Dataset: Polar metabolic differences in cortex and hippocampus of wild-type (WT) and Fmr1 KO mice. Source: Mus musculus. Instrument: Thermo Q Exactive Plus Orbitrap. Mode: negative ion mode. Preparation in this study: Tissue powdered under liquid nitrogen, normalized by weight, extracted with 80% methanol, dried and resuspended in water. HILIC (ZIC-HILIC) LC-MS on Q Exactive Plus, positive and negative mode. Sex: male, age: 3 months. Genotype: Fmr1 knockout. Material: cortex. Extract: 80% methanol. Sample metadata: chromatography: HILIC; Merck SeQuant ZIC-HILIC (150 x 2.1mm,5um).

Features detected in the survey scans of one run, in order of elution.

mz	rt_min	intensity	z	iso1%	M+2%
512.655	1.89	7.0e4	-	-	-
259.112	1.91	1.2e5	1	14	-
440.211	1.91	8.1e4	1	26	-
155.107	1.91	6.8e4	-	-	-
201.113	1.91	6.4e4	-	-	-
153.091	1.91	6.3e4	-	-	-
107.043	1.91	4.5e4	-	-	-
125.096	1.91	4.4e4	-	-	-
135.944	1.91	4.2e4	-	-	-
159.129	1.91	3.9e4	-	-	-
123.901	1.91	3.6e4	-	-	-
162.957	1.91	3.2e4	-	-	-
146.071	1.91	3.0e4	-	-	-
225.124	1.91	3.2e4	-	-	-
353.233	1.93	2.8e5	1	20	3
199.006	1.93	7.5e4	-	-	-
185.117	1.93	7.0e4	-	-	-
167.057	1.93	4.6e4	-	-	-
301.202	1.93	4.1e4	-	-	-
586.346	1.93	3.3e4	-	-	-
347.634	1.95	8.7e4	2	39	-
200.129	1.95	5.9e4	-	-	-
189.131	1.95	4.7e4	-	-	-
199.133	1.95	4.4e4	-	-	-
328.213	1.95	4.1e4	-	-	-
288.091	1.95	4.0e4	-	-	-
75.007	1.95	3.3e4	-	-	-
337.123	1.95	3.2e4	-	-	-
558.332	1.95	3.0e4	-	-	-
333.008	1.96	6.4e4	1	25	-
163.076	1.98	3.4e5	1	15	-
301.158	1.98	2.1e5	1	17	-
202.054	1.98	2.1e5	-	-	-
682.259	1.98	1.9e5	1	41	10
696.275	1.98	6.0e4	1	52	13
260.096	1.98	4.5e4	-	-	-
513.156	1.98	4.1e4	-	-	-
113.060	1.98	3.5e4	-	-	-
223.134	1.98	3.0e4	-	-	-
303.139	1.98	2.2e5	1	16	-
340.626	1.98	1.1e5	2	40	-
371.244	1.98	3.3e4	-	-	-
141.091	2.00	8.2e4	-	-	-
159.102	2.00	6.2e4	-	-	-
107.049	2.00	4.8e4	-	-	-
360.160	2.00	3.8e4	-	-	-
225.007	2.00	3.8e4	-	-	-
635.289	2.01	1.2e5	2	72	-
277.156	2.01	7.4e4	1	16	-
616.253	2.01	3.1e4	-	-	-
334.133	2.01	3.0e4	-	-	-
598.346	2.01	2.9e4	-	-	-
833.389	2.03	3.1e5	3	143	-
632.549	2.03	2.4e5	-	-	-
713.021	2.03	1.9e5	3	120	-
704.013	2.03	1.2e5	-	-	-
635.542	2.03	1.1e5	2	55	-
624.535	2.03	9.9e4	-	-	-
667.275	2.03	7.1e4	1	32	-
301.121	2.03	5.6e4	-	-	-
642.550	2.03	5.5e4	-	-	-
429.272	2.03	4.6e4	-	-	-
263.140	2.03	4.0e4	-	-	-
642.802	2.03	3.4e4	-	-	-
369.228	2.03	2.9e5	1	22	-
390.171	2.03	2.2e5	1	21	-
321.095	2.03	1.4e5	-	-	-
531.010	2.03	1.2e5	2	83	-
243.171	2.03	1.2e5	-	-	-
624.285	2.03	1.0e5	-	-	-
314.209	2.03	5.2e4	-	-	-
433.878	2.03	4.3e4	-	-	-
378.242	2.03	3.6e4	-	-	-
351.843	2.03	3.4e4	3	101	-
638.804	2.03	3.3e4	-	-	-
814.726	2.05	3.5e5	3	119	-
727.037	2.05	3.3e5	3	101	-
79.782	2.05	3.3e5	-	-	-
613.783	2.05	2.9e5	-	-	-
145.051	2.05	2.8e5	-	-	-
709.083	2.05	2.6e5	-	-	-
558.250	2.05	2.4e5	-	-	-
708.966	2.05	1.6e5	-	-	-
735.709	2.05	1.6e5	3	90	-
596.776	2.05	1.5e5	2	44	-
550.250	2.05	1.4e5	-	-	-
805.046	2.05	1.3e5	-	-	-
608.034	2.05	1.2e5	2	59	-
541.647	2.05	1.1e5	-	-	-
623.194	2.05	1.1e5	1	19	-
610.539	2.05	1.1e5	-	-	-
228.160	2.05	1.1e5	-	-	-
177.089	2.05	1.1e5	-	-	-
676.809	2.05	1.0e5	-	-	-
79.856	2.05	9.4e4	-	-	-
843.069	2.05	8.8e4	3	121	-
79.781	2.05	8.5e4	-	-	-
695.318	2.05	8.4e4	-	-	-
434.216	2.05	8.3e4	-	-	-
254.698	2.05	8.2e4	-	-	-
620.790	2.05	8.2e4	-	-	-
261.128	2.05	8.1e4	-	-	-
173.117	2.05	8.0e4	-	-	-
572.219	2.05	8.0e4	1	29	-
387.225	2.05	7.7e4	-	-	-
607.281	2.05	7.5e4	-	-	-
610.288	2.05	7.4e4	-	-	-
555.455	2.05	7.4e4	-	-	-
652.257	2.05	7.3e4	1	46	-
549.245	2.05	6.8e4	-	-	-
286.177	2.05	6.1e4	-	-	-
639.307	2.05	6.0e4	-	-	-
621.041	2.05	5.9e4	-	-	-
697.563	2.05	5.2e4	-	-	-
227.129	2.05	5.1e4	-	-	-
364.188	2.05	4.4e4	-	-	-
524.244	2.05	4.4e4	-	-	-
637.972	2.05	4.3e4	3	93	-
549.848	2.05	3.0e5	-	-	-
549.447	2.05	2.8e5	-	-	-
687.312	2.05	2.0e5	2	47	-
558.050	2.05	1.7e5	-	-	-
550.049	2.05	1.7e5	-	-	-
687.061	2.05	1.4e5	2	82	-
316.167	2.05	1.2e5	1	35	-
607.783	2.05	1.2e5	2	91	-
557.849	2.05	1.1e5	-	-	-
232.065	2.05	1.0e5	-	-	-
558.451	2.05	1.0e5	-	-	-
541.045	2.05	9.4e4	-	-	-
555.254	2.05	9.4e4	-	-	-
695.067	2.05	9.3e4	2	57	-
531.260	2.05	9.0e4	2	41	-
618.050	2.05	8.7e4	-	-	-
597.028	2.05	8.3e4	2	54	-
358.199	2.05	8.3e4	-	-	-
698.065	2.05	7.6e4	-	-	-
628.552	2.05	7.1e4	-	-	-
697.814	2.05	6.9e4	2	54	-
617.800	2.05	6.9e4	2	92	-
530.280	2.05	6.7e4	-	-	-
330.204	2.05	6.4e4	-	-	-
330.150	2.05	6.0e4	-	-	-
273.128	2.05	5.5e4	-	-	-
676.558	2.05	5.2e4	2	76	-
651.321	2.05	5.0e4	2	54	-
257.176	2.05	4.6e4	-	-	-
527.238	2.05	4.0e4	2	61	-
332.099	2.05	3.9e4	-	-	-
500.220	2.05	3.6e4	-	-	-
479.302	2.05	3.2e4	-	-	-
431.229	2.05	3.1e4	-	-	-
165.055	2.07	2.9e5	-	-	-
229.155	2.07	2.5e5	-	-	-
206.082	2.07	2.3e5	-	-	-
381.124	2.07	1.3e5	-	-	-
830.396	2.07	1.1e5	-	-	-
541.246	2.07	1.0e5	-	-	-
157.086	2.07	9.9e4	-	-	-
541.446	2.07	8.9e4	-	-	-
628.302	2.07	7.4e4	2	51	-
334.177	2.07	7.3e4	-	-	-
555.053	2.07	7.2e4	-	-	-
207.012	2.07	7.0e4	-	-	-
300.193	2.07	6.9e4	-	-	-
342.167	2.07	6.8e4	-	-	-
694.320	2.07	6.6e4	-	-	-
273.092	2.07	6.2e4	-	-	-
563.455	2.07	5.9e4	-	-	-
650.255	2.07	5.3e4	1	34	-
127.075	2.07	5.3e4	-	-	-
145.086	2.07	4.9e4	-	-	-
233.095	2.07	4.7e4	-	-	-
401.241	2.07	4.2e4	-	-	-
344.183	2.07	4.1e4	-	-	-
243.135	2.07	3.7e4	-	-	-
221.118	2.07	3.4e4	-	-	-
619.039	2.07	3.4e4	-	-	-
356.183	2.07	3.4e4	-	-	-
454.231	2.07	3.2e4	-	-	-
255.160	2.07	3.1e4	-	-	-
405.214	2.07	3.1e4	-	-	-
243.124	2.07	3.1e4	-	-	-
385.224	2.07	2.9e4	-	-	-
527.284	2.08	1.6e5	1	26	-
352.134	2.08	1.3e5	-	-	-
391.199	2.08	9.9e4	-	-	-
460.177	2.08	9.7e4	1	21	-
645.330	2.08	8.8e4	-	-	-
371.230	2.08	6.3e4	-	-	-
488.273	2.08	5.6e4	-	-	-
316.188	2.08	5.5e4	-	-	-
476.208	2.08	5.2e4	-	-	-
373.210	2.08	4.5e4	-	-	-
432.181	2.08	4.3e4	-	-	-
551.219	2.08	3.9e4	-	-	-
357.215	2.08	3.9e4	-	-	-
401.204	2.08	3.6e4	-	-	-
88.039	2.10	2.0e5	-	-	-
728.154	2.10	1.6e5	-	-	-
247.112	2.10	9.5e4	-	-	-
277.123	2.10	5.0e4	-	-	-
444.247	2.10	4.7e4	-	-	-
222.026	2.12	7.8e4	-	-	-
206.049	2.12	5.3e4	-	-	-
904.467	2.12	3.7e4	-	-	-
124.039	2.12	3.5e4	-	-	-
409.155	2.13	1.3e5	1	21	-
123.901	2.15	4.1e4	-	-	-
241.119	2.15	3.6e4	-	-	-
162.957	2.15	3.2e4	-	-	-
102.000	2.17	1.1e5	-	-	-
218.103	2.17	3.5e4	-	-	-
88.039	2.20	2.1e5	-	-	-
172.097	2.20	8.0e4	-	-	-
96.055	2.22	4.1e4	-	-	-
229.029	2.22	4.0e4	-	-	-
173.046	2.22	3.2e4	-	-	-
100.039	2.22	2.9e4	-	-	-
220.064	2.24	1.1e5	1	16	-
929.473	2.24	3.8e4	-	-	-
83.024	2.29	2.9e5	-	-	-
186.078	2.29	6.5e4	-	-	-
100.984	2.29	3.9e4	-	-	-
150.066	2.32	8.6e4	-	-	-
147.067	2.32	7.8e4	-	-	-
175.062	2.32	6.8e4	-	-	-
107.024	2.32	6.6e4	-	-	-
122.035	2.32	6.5e4	-	-	-
198.078	2.32	5.1e4	-	-	-
172.062	2.32	5.1e4	-	-	-
149.046	2.32	4.0e4	-	-	-
111.055	2.32	3.9e4	-	-	-
108.055	2.32	3.4e4	-	-	-
95.024	2.32	3.0e4	-	-	-
121.028	2.34	2.4e5	-	-	-
213.963	2.34	8.6e4	-	-	-
134.006	2.34	4.6e4	-	-	-
138.019	2.37	4.9e4	-	-	-
116.958	2.39	3.2e4	-	-	-
91.029	2.41	1.0e5	-	-	-
928.471	2.41	4.9e4	2	107	-
95.024	2.41	3.1e4	-	-	-
135.944	2.44	5.8e4	-	-	-
143.107	2.51	2.4e5	-	-	-
131.035	2.51	9.9e4	-	-	-
138.019	2.51	4.8e4	-	-	-
177.077	2.51	3.5e4	-	-	-
74.989	2.54	3.3e4	-	-	-
143.107	2.58	2.4e5	-	-	-
125.034	2.58	2.4e5	-	-	-
131.070	2.58	9.2e4	-	-	-
91.021	2.63	1.5e5	-	-	-
181.991	2.63	4.1e4	-	-	-
96.008	2.66	3.6e4	-	-	-
108.055	2.66	3.1e4	-	-	-
83.024	2.68	2.3e5	-	-	-
90.008	2.68	1.9e5	-	-	-
121.040	2.68	1.9e5	-	-	-
91.029	2.68	9.9e4	-	-	-
150.066	2.68	7.4e4	-	-	-
707.678	2.71	8.6e4	-	-	-
78.707	2.73	3.4e4	-	-	-
153.991	2.75	4.9e4	-	-	-
625.291	2.75	3.2e4	-	-	-
91.029	2.78	1.3e5	-	-	-
134.046	2.78	9.4e4	-	-	-
148.043	2.78	3.5e4	-	-	-
122.035	2.80	5.7e4	-	-	-
172.062	2.80	3.4e4	-	-	-
213.089	2.80	2.9e4	-	-	-
100.039	2.80	2.9e4	-	-	-
177.077	2.83	4.3e4	-	-	-
255.228	2.85	5.6e4	-	-	-
127.050	2.85	3.7e4	-	-	-
283.258	2.85	3.2e4	-	-	-
99.019	2.85	3.2e4	-	-	-
109.039	2.87	2.4e5	-	-	-
145.051	2.87	1.5e5	-	-	-
130.040	2.87	1.3e5	-	-	-
120.056	2.87	1.2e5	-	-	-
131.035	2.87	1.0e5	-	-	-
157.051	2.87	9.4e4	-	-	-
107.024	2.87	6.1e4	-	-	-
198.078	2.87	4.4e4	-	-	-
110.035	2.87	3.9e4	-	-	-
133.040	2.87	3.7e4	-	-	-
86.023	2.87	3.7e4	-	-	-
146.035	2.87	3.6e4	-	-	-
78.744	2.87	3.6e4	-	-	-
119.024	2.87	3.3e4	-	-	-
183.067	2.87	3.1e4	-	-	-
186.078	2.90	6.5e4	-	-	-
144.110	2.90	3.2e4	-	-	-
820.053	2.92	5.0e4	-	-	-
142.050	2.92	3.6e4	-	-	-
188.092	2.95	7.8e4	-	-	-
621.295	2.95	3.3e4	2	112	-
614.537	2.97	1.2e5	2	43	-
621.545	2.97	3.5e4	-	-	-
819.385	2.97	3.1e4	3	142	-
143.107	2.99	2.4e5	-	-	-
614.287	2.99	9.8e4	2	110	-
126.091	2.99	3.0e4	-	-	-
241.083	3.02	3.3e5	1	12	4
101.060	3.02	1.3e5	-	-	-
304.079	3.02	5.0e4	-	-	-
277.060	3.04	7.5e4	-	-	-
279.057	3.04	2.9e4	-	-	-
218.049	3.07	9.9e4	-	-	-
203.049	3.07	6.0e4	-	-	-
263.065	3.07	5.6e4	1	8	-
169.085	3.07	2.9e4	-	-	-
101.944	3.09	4.8e4	-	-	-
122.032	3.09	3.0e4	-	-	-
117.054	3.11	1.8e5	-	-	-
136.996	3.11	4.2e4	-	-	-
96.968	3.11	3.0e4	-	-	-
121.028	3.14	3.5e5	-	-	-
129.091	3.14	1.4e5	-	-	-
91.029	3.14	1.1e5	-	-	-
158.081	3.14	4.9e4	-	-	-
173.046	3.14	3.0e4	-	-	-
143.107	3.16	2.2e5	-	-	-
128.034	3.16	1.9e5	-	-	-
610.792	3.16	3.2e4	2	73	-
604.537	3.19	5.6e4	-	-	-
604.788	3.21	3.9e4	-	-	-
611.042	3.21	3.7e4	-	-	-
109.039	3.23	2.9e5	-	-	-
604.035	3.23	1.6e5	1	6	-
108.019	3.23	8.2e4	-	-	-
131.035	3.23	7.2e4	-	-	-
122.035	3.23	5.5e4	-	-	-
189.077	3.23	5.1e4	-	-	-
175.062	3.23	4.8e4	-	-	-
99.007	3.23	4.4e4	-	-	-
119.060	3.23	3.4e4	-	-	-
188.939	3.23	3.2e4	-	-	-
160.051	3.23	3.1e4	-	-	-
603.784	3.26	1.1e5	2	104	-
151.050	3.26	5.2e4	-	-	-
177.041	3.26	3.2e4	-	-	-
206.046	3.26	3.1e4	-	-	-
409.155	3.26	6.5e4	-	-	-
805.382	3.28	3.3e4	3	126	-
201.124	3.31	7.3e4	-	-	-
204.913	3.31	4.1e4	-	-	-
176.038	3.33	2.8e5	-	-	-
182.012	3.33	3.4e4	-	-	-
188.001	3.35	8.0e4	-	-	-
258.921	3.35	5.0e4	-	-	-
128.034	3.40	1.6e5	-	-	-
210.007	3.40	1.3e5	-	-	-
131.035	3.40	1.2e5	-	-	-
113.034	3.40	7.7e4	-	-	-
146.035	3.40	3.5e4	-	-	-
183.067	3.40	3.4e4	-	-	-
133.051	3.43	7.3e4	-	-	-
177.077	3.43	6.4e4	-	-	-
255.228	3.43	5.1e4	-	-	-
189.077	3.43	4.7e4	-	-	-
135.055	3.43	3.2e4	-	-	-
190.073	3.43	2.9e4	-	-	-
83.024	3.45	3.3e5	-	-	-
194.905	3.45	8.1e4	-	-	-
138.066	3.45	5.0e4	-	-	-
121.028	3.47	2.4e5	-	-	-
91.029	3.47	1.7e5	-	-	-
150.066	3.47	9.8e4	-	-	-
99.019	3.47	4.9e4	-	-	-
164.046	3.47	4.7e4	-	-	-
96.055	3.47	4.1e4	-	-	-
158.046	3.47	3.1e4	-	-	-
126.091	3.47	2.9e4	-	-	-
87.044	3.50	1.6e5	-	-	-
102.000	3.52	3.6e4	-	-	-
198.954	3.55	5.5e4	-	-	-
101.944	3.55	4.0e4	-	-	-
213.089	3.55	3.0e4	-	-	-
718.362	3.55	2.9e4	-	-	-
128.034	3.57	1.7e5	-	-	-
144.056	3.57	6.2e4	-	-	-
123.019	3.57	2.9e4	-	-	-
87.044	3.60	1.9e5	-	-	-
102.000	3.60	4.3e4	-	-	-
152.046	3.60	3.2e4	-	-	-
101.944	3.62	4.0e4	-	-	-
199.133	3.62	2.9e4	-	-	-
115.075	3.64	2.1e5	-	-	-
116.927	3.64	1.0e5	-	-	-
184.061	3.64	4.3e4	-	-	-
83.024	3.67	3.3e5	-	-	-
231.135	3.67	1.1e5	1	13	-
124.050	3.67	8.2e4	-	-	-
172.062	3.67	5.7e4	-	-	-
187.062	3.67	5.6e4	-	-	-
95.024	3.67	5.3e4	-	-	-
138.066	3.67	4.7e4	-	-	-
290.063	3.67	4.3e4	-	-	-
